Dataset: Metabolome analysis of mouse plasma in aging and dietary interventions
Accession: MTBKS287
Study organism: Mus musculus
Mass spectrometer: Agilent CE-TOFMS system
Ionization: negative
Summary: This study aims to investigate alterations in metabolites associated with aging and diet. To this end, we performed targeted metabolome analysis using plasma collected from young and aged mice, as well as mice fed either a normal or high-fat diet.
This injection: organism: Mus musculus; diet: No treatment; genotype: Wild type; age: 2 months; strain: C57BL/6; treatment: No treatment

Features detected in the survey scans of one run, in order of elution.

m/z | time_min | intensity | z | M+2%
121.636 | 20.45 | 1.7e3 | - | -
61.801 | 20.45 | 1.4e3 | - | -
94.017 | 20.46 | 4.5e3 | - | -
60.781 | 20.46 | 2.8e3 | - | -
118.381 | 20.46 | 1.9e3 | - | -
121.508 | 20.46 | 1.6e3 | - | -
120.778 | 20.48 | 2.7e3 | - | -
124.040 | 20.48 | 1.8e3 | - | -
118.134 | 20.50 | 1.9e3 | - | -
58.607 | 20.51 | 3.5e3 | - | -
121.598 | 20.52 | 1.7e3 | - | -
94.991 | 20.53 | 1.9e3 | - | -
106.021 | 20.53 | 1.6e3 | - | -
194.988 | 20.54 | 3.0e3 | - | -
144.995 | 20.55 | 2.5e3 | - | -
65.999 | 20.55 | 1.5e3 | - | -
307.118 | 20.56 | 3.4e3 | 1 | -
118.159 | 20.56 | 1.9e3 | - | -
92.615 | 20.58 | 1.7e3 | - | -
89.025 | 20.58 | 1.5e3 | - | -
124.039 | 20.59 | 1.5e3 | - | -
58.882 | 20.60 | 4.4e3 | - | -
121.655 | 20.60 | 1.5e3 | - | -
121.406 | 20.61 | 2.0e3 | - | -
106.025 | 20.61 | 1.8e3 | - | -
60.166 | 20.63 | 6.7e3 | - | -
92.463 | 20.63 | 2.2e3 | - | -
122.046 | 20.64 | 2.5e3 | - | -
123.989 | 20.65 | 1.5e3 | - | -
120.957 | 20.66 | 2.6e3 | - | -
150.048 | 20.66 | 1.4e3 | - | -
121.188 | 20.68 | 2.3e3 | - | -
72.995 | 20.68 | 1.5e3 | - | -
344.983 | 20.68 | 1.4e3 | - | -
121.239 | 20.69 | 2.0e3 | - | -
121.829 | 20.69 | 1.4e3 | - | -
60.808 | 20.70 | 2.7e3 | - | -
61.308 | 20.70 | 2.0e3 | - | -
61.701 | 20.70 | 1.5e3 | - | -
92.396 | 20.71 | 2.7e3 | - | -
144.990 | 20.71 | 2.5e3 | - | -
150.044 | 20.71 | 1.4e3 | - | -
61.847 | 20.71 | 1.3e3 | - | -
58.664 | 20.75 | 3.9e3 | - | -
61.089 | 20.75 | 3.0e3 | - | -
94.996 | 20.75 | 1.6e3 | - | -
118.412 | 20.76 | 1.9e3 | - | -
118.615 | 20.76 | 1.8e3 | - | -
92.436 | 20.78 | 2.6e3 | - | -
141.014 | 20.78 | 1.3e3 | - | -
117.933 | 20.79 | 1.3e3 | - | -
92.245 | 20.80 | 4.2e3 | - | -
61.190 | 20.80 | 2.3e3 | - | -
60.867 | 20.82 | 2.7e3 | - | -
121.278 | 20.82 | 2.1e3 | - | -
62.213 | 20.82 | 1.3e3 | - | -
60.188 | 20.83 | 6.5e3 | - | -
60.428 | 20.83 | 4.3e3 | - | -
60.799 | 20.83 | 3.1e3 | - | -
144.995 | 20.83 | 2.8e3 | - | -
92.525 | 20.83 | 2.0e3 | - | -
121.971 | 20.83 | 1.3e3 | - | -
150.047 | 20.84 | 1.4e3 | - | -
60.536 | 20.85 | 3.7e3 | - | -
118.584 | 20.85 | 1.8e3 | - | -
61.755 | 20.85 | 1.5e3 | - | -
120.747 | 20.86 | 3.1e3 | - | -
118.476 | 20.86 | 1.8e3 | - | -
344.976 | 20.86 | 1.6e3 | - | -
106.024 | 20.88 | 1.7e3 | - | -
124.034 | 20.90 | 1.7e3 | - | -
62.057 | 20.90 | 1.4e3 | - | -
92.313 | 20.91 | 3.1e3 | - | -
60.808 | 20.91 | 2.8e3 | - | -
77.022 | 20.91 | 1.4e3 | - | -
120.510 | 20.92 | 3.8e3 | - | -
61.271 | 20.92 | 2.2e3 | - | -
123.989 | 20.92 | 1.8e3 | - | -
118.147 | 20.93 | 2.0e3 | - | -
118.805 | 20.93 | 1.7e3 | - | -
121.932 | 20.93 | 1.3e3 | - | -
73.030 | 20.94 | 1.4e3 | - | -
61.244 | 20.95 | 2.1e3 | - | -
61.449 | 20.96 | 1.8e3 | - | -
60.627 | 20.98 | 3.3e3 | - | -
62.028 | 20.98 | 2.4e3 | - | -
118.286 | 20.98 | 2.0e3 | - | -
58.748 | 20.99 | 4.0e3 | - | -
124.040 | 20.99 | 1.8e3 | - | -
194.983 | 21.00 | 3.2e3 | - | -
118.933 | 21.00 | 1.7e3 | - | -
61.782 | 21.00 | 1.4e3 | - | -
120.651 | 21.01 | 3.3e3 | - | -
118.963 | 21.03 | 1.6e3 | - | -
92.223 | 21.04 | 4.3e3 | - | -
77.023 | 21.04 | 1.9e3 | - | -
60.184 | 21.05 | 6.8e3 | - | -
60.563 | 21.05 | 3.7e3 | - | -
60.591 | 21.05 | 3.6e3 | - | -
60.962 | 21.05 | 2.5e3 | - | -
123.993 | 21.05 | 1.7e3 | - | -
61.435 | 21.08 | 1.8e3 | - | -
92.638 | 21.08 | 1.6e3 | - | -
124.045 | 21.08 | 1.4e3 | - | -
120.204 | 21.09 | 6.6e3 | - | -
92.313 | 21.09 | 3.4e3 | - | -
60.640 | 21.09 | 3.4e3 | - | -
141.014 | 21.09 | 1.4e3 | - | -
61.878 | 21.09 | 1.3e3 | - | -
120.855 | 21.10 | 2.6e3 | - | -
118.317 | 21.10 | 1.9e3 | - | -
120.983 | 21.11 | 2.5e3 | - | -
117.959 | 21.12 | 1.5e3 | - | -
58.530 | 21.14 | 2.8e3 | - | -
121.303 | 21.14 | 2.1e3 | - | -
60.731 | 21.15 | 3.1e3 | - | -
121.252 | 21.17 | 2.1e3 | - | -
118.926 | 21.18 | 1.7e3 | - | -
61.262 | 21.20 | 2.1e3 | - | -
118.400 | 21.20 | 2.0e3 | - | -
106.024 | 21.20 | 1.9e3 | - | -
60.184 | 21.21 | 6.7e3 | - | -
60.563 | 21.22 | 3.6e3 | - | -
62.176 | 21.22 | 1.3e3 | - | -
60.166 | 21.23 | 6.8e3 | - | -
60.441 | 21.24 | 4.3e3 | - | -
60.608 | 21.24 | 3.5e3 | - | -
121.649 | 21.24 | 1.7e3 | - | -
120.561 | 21.25 | 3.5e3 | - | -
120.983 | 21.25 | 2.3e3 | - | -
61.472 | 21.25 | 1.8e3 | - | -
77.023 | 21.27 | 1.8e3 | - | -
123.989 | 21.27 | 1.6e3 | - | -
66.001 | 21.27 | 1.4e3 | - | -
120.331 | 21.28 | 4.8e3 | - | -
150.047 | 21.28 | 1.7e3 | - | -
120.836 | 21.29 | 2.7e3 | - | -
106.021 | 21.29 | 1.9e3 | - | -
92.620 | 21.29 | 1.6e3 | - | -
60.808 | 21.30 | 2.9e3 | - | -
60.871 | 21.30 | 2.6e3 | - | -
94.015 | 21.32 | 4.6e3 | - | -
121.585 | 21.32 | 1.7e3 | - | -
682.024 | 21.32 | 1.5e3 | - | -
118.286 | 21.33 | 1.9e3 | - | -
58.971 | 21.34 | 4.4e3 | - | -
58.762 | 21.34 | 4.3e3 | - | -
120.701 | 21.34 | 3.0e3 | - | -
144.995 | 21.34 | 2.4e3 | - | -
118.964 | 21.35 | 1.8e3 | - | -
61.682 | 21.35 | 1.5e3 | - | -
121.431 | 21.37 | 1.8e3 | - | -
121.521 | 21.37 | 1.7e3 | - | -
150.043 | 21.37 | 1.4e3 | - | -
120.172 | 21.39 | 6.9e3 | - | -
60.269 | 21.39 | 5.7e3 | - | -
58.900 | 21.40 | 3.8e3 | - | -
61.591 | 21.40 | 1.7e3 | - | -
77.997 | 21.42 | 4.3e3 | - | -
60.794 | 21.42 | 3.0e3 | - | -
118.552 | 21.42 | 1.8e3 | - | -
120.433 | 21.43 | 4.1e3 | - | -
120.587 | 21.43 | 3.5e3 | - | -
60.609 | 21.43 | 3.4e3 | - | -
118.920 | 21.43 | 1.7e3 | - | -
60.247 | 21.44 | 5.8e3 | - | -
118.425 | 21.44 | 1.9e3 | - | -
121.560 | 21.44 | 1.6e3 | - | -
120.644 | 21.45 | 3.3e3 | - | -
62.027 | 21.45 | 2.5e3 | - | -
120.382 | 21.47 | 4.4e3 | - | -
89.026 | 21.47 | 1.5e3 | - | -
123.990 | 21.48 | 1.6e3 | - | -
61.089 | 21.49 | 2.9e3 | - | -
61.139 | 21.49 | 2.5e3 | - | -
120.529 | 21.50 | 3.6e3 | - | -
61.226 | 21.50 | 2.2e3 | - | -
61.728 | 21.51 | 1.7e3 | - | -
60.184 | 21.52 | 6.7e3 | - | -
124.039 | 21.53 | 1.7e3 | - | -
60.166 | 21.54 | 6.9e3 | - | -
60.735 | 21.56 | 3.1e3 | - | -
60.908 | 21.56 | 2.6e3 | - | -
122.046 | 21.56 | 2.4e3 | - | -
77.022 | 21.56 | 1.5e3 | - | -
60.147 | 21.57 | 7.1e3 | - | -
121.560 | 21.57 | 1.6e3 | - | -
60.754 | 21.58 | 3.0e3 | - | -
60.903 | 21.58 | 2.6e3 | - | -
150.047 | 21.58 | 1.5e3 | - | -
72.996 | 21.58 | 1.3e3 | - | -
120.983 | 21.59 | 2.4e3 | - | -
58.873 | 21.61 | 4.1e3 | - | -
60.935 | 21.61 | 2.6e3 | - | -
121.239 | 21.61 | 2.2e3 | - | -
344.976 | 21.61 | 1.6e3 | - | -
117.959 | 21.61 | 1.4e3 | - | -
60.582 | 21.62 | 3.6e3 | - | -
61.463 | 21.63 | 1.7e3 | - | -
61.714 | 21.64 | 1.5e3 | - | -
120.894 | 21.67 | 2.5e3 | - | -
150.047 | 21.67 | 1.4e3 | - | -
124.034 | 21.68 | 1.7e3 | - | -
61.654 | 21.68 | 1.5e3 | - | -
121.752 | 21.68 | 1.4e3 | - | -
60.238 | 21.69 | 5.8e3 | - | -
60.355 | 21.69 | 4.9e3 | - | -
60.808 | 21.69 | 2.7e3 | - | -
61.308 | 21.69 | 2.1e3 | - | -
106.021 | 21.69 | 1.9e3 | - | -
118.160 | 21.71 | 2.0e3 | - | -
106.025 | 21.71 | 1.9e3 | - | -
92.329 | 21.72 | 3.3e3 | - | -
121.445 | 21.72 | 1.8e3 | - | -
65.997 | 21.72 | 1.4e3 | - | -
92.195 | 21.73 | 4.7e3 | - | -
58.941 | 21.73 | 4.4e3 | - | -
92.291 | 21.73 | 3.7e3 | - | -
120.548 | 21.73 | 3.6e3 | - | -
118.254 | 21.73 | 2.0e3 | - | -
121.515 | 21.73 | 1.7e3 | - | -
92.162 | 21.74 | 5.9e3 | - | -
60.509 | 21.74 | 4.1e3 | - | -
60.899 | 21.74 | 2.6e3 | - | -
682.029 | 21.74 | 1.5e3 | - | -
60.166 | 21.76 | 6.6e3 | - | -
94.017 | 21.76 | 4.5e3 | - | -
61.199 | 21.76 | 2.2e3 | - | -
61.810 | 21.76 | 1.4e3 | - | -
61.856 | 21.76 | 1.4e3 | - | -
194.988 | 21.77 | 3.1e3 | - | -
120.727 | 21.77 | 2.9e3 | - | -
61.326 | 21.77 | 2.0e3 | - | -
118.185 | 21.77 | 2.0e3 | - | -
61.481 | 21.77 | 1.8e3 | - | -
61.673 | 21.78 | 1.7e3 | - | -
58.971 | 21.79 | 4.4e3 | - | -
60.446 | 21.79 | 4.2e3 | - | -
152.058 | 21.79 | 1.5e3 | - | -
61.838 | 21.79 | 1.4e3 | - | -
92.223 | 21.80 | 4.3e3 | - | -
61.426 | 21.80 | 1.9e3 | - | -
120.970 | 21.81 | 2.3e3 | - | -
60.184 | 21.82 | 6.7e3 | - | -
61.591 | 21.82 | 1.7e3 | - | -
60.202 | 21.83 | 6.2e3 | - | -
120.172 | 21.84 | 7.0e3 | - | -
120.612 | 21.84 | 3.4e3 | - | -
144.991 | 21.84 | 2.9e3 | - | -
60.871 | 21.84 | 2.6e3 | - | -
61.554 | 21.84 | 1.7e3 | - | -
120.484 | 21.86 | 4.0e3 | - | -
121.675 | 21.86 | 1.4e3 | - | -
77.022 | 21.86 | 1.3e3 | - | -
119.987 | 21.87 | 6.0e3 | - | -
92.257 | 21.87 | 3.7e3 | - | -
118.666 | 21.88 | 1.7e3 | - | -
62.084 | 21.88 | 1.4e3 | - | -
119.897 | 21.89 | 7.2e3 | - | -
119.936 | 21.89 | 6.6e3 | - | -
120.395 | 21.89 | 4.5e3 | - | -
58.887 | 21.89 | 4.1e3 | - | -
118.932 | 21.89 | 1.6e3 | - | -
61.363 | 21.90 | 1.9e3 | - | -
123.989 | 21.90 | 1.8e3 | - | -
92.469 | 21.91 | 2.3e3 | - | -
60.835 | 21.92 | 2.6e3 | - | -
61.636 | 21.92 | 1.5e3 | - | -
60.808 | 21.93 | 2.8e3 | - | -
61.199 | 21.93 | 2.3e3 | - | -
121.367 | 21.93 | 2.0e3 | - | -
58.807 | 21.96 | 4.2e3 | - | -
124.034 | 21.96 | 1.7e3 | - | -
118.691 | 21.96 | 1.6e3 | - | -
58.937 | 21.97 | 4.3e3 | - | -
61.112 | 21.97 | 2.7e3 | - | -
61.563 | 21.97 | 1.6e3 | - | -
152.058 | 21.97 | 1.3e3 | - | -
144.990 | 21.98 | 2.3e3 | - | -
118.009 | 21.98 | 1.7e3 | - | -
120.172 | 21.99 | 7.0e3 | - | -
62.028 | 21.99 | 2.4e3 | - | -
118.122 | 21.99 | 1.9e3 | - | -
123.993 | 21.99 | 1.7e3 | - | -
60.166 | 22.00 | 6.8e3 | - | -
144.995 | 22.00 | 2.3e3 | - | -
294.987 | 22.00 | 2.1e3 | - | -
61.299 | 22.00 | 2.0e3 | - | -
121.797 | 22.00 | 1.4e3 | - | -
118.526 | 22.01 | 1.8e3 | - | -
58.775 | 22.02 | 4.0e3 | - | -
120.529 | 22.02 | 3.8e3 | - | -
60.572 | 22.02 | 3.6e3 | - | -
61.426 | 22.02 | 1.9e3 | - | -
60.148 | 22.03 | 7.2e3 | - | -
60.233 | 22.03 | 6.1e3 | - | -
121.207 | 22.03 | 2.3e3 | - | -
61.623 | 22.03 | 1.6e3 | - | -
60.333 | 22.06 | 5.1e3 | - | -
120.830 | 22.06 | 2.7e3 | - | -
61.399 | 22.06 | 2.0e3 | - | -
92.716 | 22.06 | 1.3e3 | - | -
58.642 | 22.07 | 3.9e3 | - | -
120.861 | 22.07 | 2.6e3 | - | -
118.058 | 22.07 | 1.8e3 | - | -
118.564 | 22.08 | 1.8e3 | - | -
89.027 | 22.08 | 1.6e3 | - | -
118.197 | 22.09 | 2.0e3 | - | -
120.318 | 22.10 | 5.1e3 | - | -
77.022 | 22.10 | 1.4e3 | - | -
92.291 | 22.11 | 3.6e3 | - | -
120.983 | 22.11 | 2.3e3 | - | -
118.425 | 22.11 | 1.9e3 | - | -
60.382 | 22.12 | 4.7e3 | - | -
92.223 | 22.12 | 4.3e3 | - | -
92.313 | 22.12 | 3.3e3 | - | -
118.463 | 22.12 | 1.9e3 | - | -
61.495 | 22.12 | 1.7e3 | - | -
682.029 | 22.12 | 1.4e3 | - | -
58.793 | 22.13 | 4.1e3 | - | -
118.704 | 22.13 | 1.7e3 | - | -
118.210 | 22.15 | 2.1e3 | - | -
61.525 | 22.15 | 1.8e3 | - | -
66.001 | 22.15 | 1.3e3 | - | -
121.136 | 22.16 | 2.8e3 | - | -
92.638 | 22.16 | 1.4e3 | - | -
61.865 | 22.16 | 1.3e3 | - | -
58.909 | 22.18 | 4.1e3 | - | -
61.792 | 22.18 | 1.4e3 | - | -
118.970 | 22.20 | 1.7e3 | - | -
77.022 | 22.20 | 1.6e3 | - | -
61.915 | 22.20 | 1.3e3 | - | -
194.988 | 22.21 | 3.0e3 | - | -
62.027 | 22.21 | 2.3e3 | - | -
118.926 | 22.21 | 1.8e3 | - | -
120.280 | 22.22 | 5.2e3 | - | -
60.423 | 22.22 | 4.5e3 | - | -
120.561 | 22.22 | 3.6e3 | - | -
92.413 | 22.22 | 2.4e3 | - | -
94.992 | 22.22 | 1.9e3 | - | -
144.990 | 22.23 | 2.4e3 | - | -
152.058 | 22.23 | 1.6e3 | - | -
118.907 | 22.23 | 1.5e3 | - | -
58.633 | 22.25 | 3.8e3 | - | -
60.840 | 22.25 | 2.8e3 | - | -
118.793 | 22.25 | 1.6e3 | - | -
294.987 | 22.26 | 2.1e3 | - | -
118.564 | 22.26 | 1.8e3 | - | -
118.602 | 22.26 | 1.8e3 | - | -
61.481 | 22.26 | 1.7e3 | - | -
121.521 | 22.27 | 1.6e3 | - | -
120.868 | 22.28 | 2.5e3 | - | -
120.612 | 22.29 | 3.3e3 | - | -
92.335 | 22.29 | 3.3e3 | - | -
60.373 | 22.30 | 4.9e3 | - | -
124.035 | 22.30 | 1.6e3 | - | -
118.881 | 22.31 | 1.6e3 | - | -
77.022 | 22.32 | 1.5e3 | - | -
150.047 | 22.32 | 1.4e3 | - | -
121.662 | 22.33 | 1.5e3 | - | -
72.995 | 22.33 | 1.5e3 | - | -
61.897 | 22.33 | 1.4e3 | - | -
59.954 | 22.35 | 7.2e3 | - | -
120.172 | 22.36 | 6.9e3 | - | -
118.716 | 22.37 | 1.6e3 | - | -
120.382 | 22.38 | 4.3e3 | - | -
92.257 | 22.38 | 3.7e3 | - | -
144.995 | 22.38 | 2.4e3 | - | -
118.469 | 22.38 | 1.8e3 | - | -
120.881 | 22.39 | 2.6e3 | - | -
61.217 | 22.39 | 2.2e3 | - | -
61.468 | 22.39 | 1.9e3 | - | -
294.981 | 22.40 | 2.1e3 | - | -
120.599 | 22.41 | 3.3e3 | - | -
118.223 | 22.42 | 2.1e3 | - | -
60.753 | 22.43 | 2.9e3 | - | -
94.991 | 22.43 | 1.9e3 | - | -
61.563 | 22.43 | 1.7e3 | - | -
144.991 | 22.47 | 2.4e3 | - | -
118.926 | 22.48 | 1.6e3 | - | -
121.688 | 22.48 | 1.5e3 | - | -
119.942 | 22.49 | 7.0e3 | - | -
120.523 | 22.49 | 3.8e3 | - | -
682.024 | 22.49 | 1.5e3 | - | -
120.957 | 22.50 | 2.3e3 | - | -
60.184 | 22.51 | 6.7e3 | - | -
92.335 | 22.51 | 3.1e3 | - | -
118.526 | 22.51 | 1.8e3 | - | -
58.941 | 22.52 | 4.5e3 | - | -
61.609 | 22.52 | 1.6e3 | - | -
60.373 | 22.53 | 4.5e3 | - | -
134.047 | 22.53 | 2.5e3 | - | -
152.058 | 22.53 | 1.6e3 | - | -
61.746 | 22.53 | 1.5e3 | - | -
150.047 | 22.53 | 1.4e3 | - | -
120.625 | 22.55 | 3.3e3 | - | -
118.463 | 22.55 | 2.1e3 | - | -
118.678 | 22.56 | 1.7e3 | - | -
92.704 | 22.56 | 1.3e3 | - | -
123.989 | 22.57 | 1.7e3 | - | -
